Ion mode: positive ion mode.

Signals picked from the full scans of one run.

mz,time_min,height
137.968,11.86,9.1e0
100.009,11.86,8.9e0
109.524,11.86,2.0e0
528.412,11.87,1.5e1
153.985,11.87,1.2e1
101.068,11.87,7.1e0
100.012,11.88,1.0e1
484.389,11.89,3.1e1
291.255,11.89,1.2e1
459.316,11.89,7.1e0
102.009,11.90,3.0e0
528.412,11.91,1.5e1
379.309,11.91,3.4e1
445.317,11.91,3.0e1
178.989,11.91,7.1e0
397.367,11.91,6.4e0
160.980,11.91,5.1e0
440.357,11.92,3.7e1
139.989,11.92,3.3e1
410.350,11.92,2.9e1
140.995,11.93,1.8e1
117.959,11.93,1.2e1
284.918,11.93,5.1e0
258.897,11.94,8.1e0
102.035,11.94,4.1e0
366.327,11.95,2.9e1
100.015,11.96,9.9e0
185.990,11.96,3.0e0
455.406,11.96,3.0e0
446.319,11.97,8.1e0
454.296,11.97,2.5e1
468.390,11.97,1.5e1
258.892,11.98,8.1e0
102.507,11.98,7.1e0
410.343,12.00,2.4e1
223.984,12.00,1.3e1
165.988,12.00,8.1e0
580.340,12.00,3.0e0
112.517,12.01,2.5e1
113.016,12.01,1.9e1
125.971,12.01,1.1e1
158.004,12.01,1.0e1
258.892,12.01,8.1e0
114.018,12.01,7.1e0
113.516,12.01,3.1e0
153.971,12.02,7.1e0
254.914,12.02,4.1e0
469.437,12.02,3.0e0
336.291,12.02,2.4e1
396.336,12.02,1.8e1
423.328,12.03,1.6e1
153.141,12.03,2.0e0
433.240,12.04,6.4e0
102.008,12.04,6.1e0
101.067,12.05,7.1e0
102.091,12.05,4.2e0
102.140,12.05,3.0e0
375.836,12.05,2.0e0
410.352,12.06,2.2e1
399.245,12.06,2.0e0
380.342,12.07,3.1e1
116.969,12.07,4.1e0
468.405,12.08,1.2e1
349.297,12.08,1.1e1
101.508,12.08,1.0e1
217.990,12.08,2.0e0
141.000,12.08,2.0e1
127.967,12.08,5.1e0
488.338,12.08,3.0e0
303.880,12.08,3.0e0
156.986,12.09,1.3e1
186.953,12.11,1.9e1
178.994,12.11,6.6e0
114.016,12.12,6.1e0
109.519,12.12,3.0e0
140.462,12.12,2.0e0
445.318,12.13,2.3e1
440.360,12.13,2.0e1
522.360,12.13,2.4e1
163.992,12.13,4.1e0
117.959,12.14,1.0e1
102.029,12.14,6.9e0
186.958,12.15,2.7e1
165.988,12.16,1.6e1
497.343,12.17,2.6e1
113.017,12.17,2.3e1
108.963,12.17,4.1e0
313.240,12.18,1.6e1
223.995,12.18,1.2e1
102.097,12.18,3.0e0
357.261,12.19,2.2e1
114.970,12.19,6.9e0
547.771,12.19,2.0e0
537.349,12.19,3.0e0
410.355,12.20,2.3e1
142.986,12.20,1.2e1
145.963,12.20,1.2e1
489.357,12.20,9.1e0
295.891,12.20,6.1e0
126.964,12.21,3.0e0
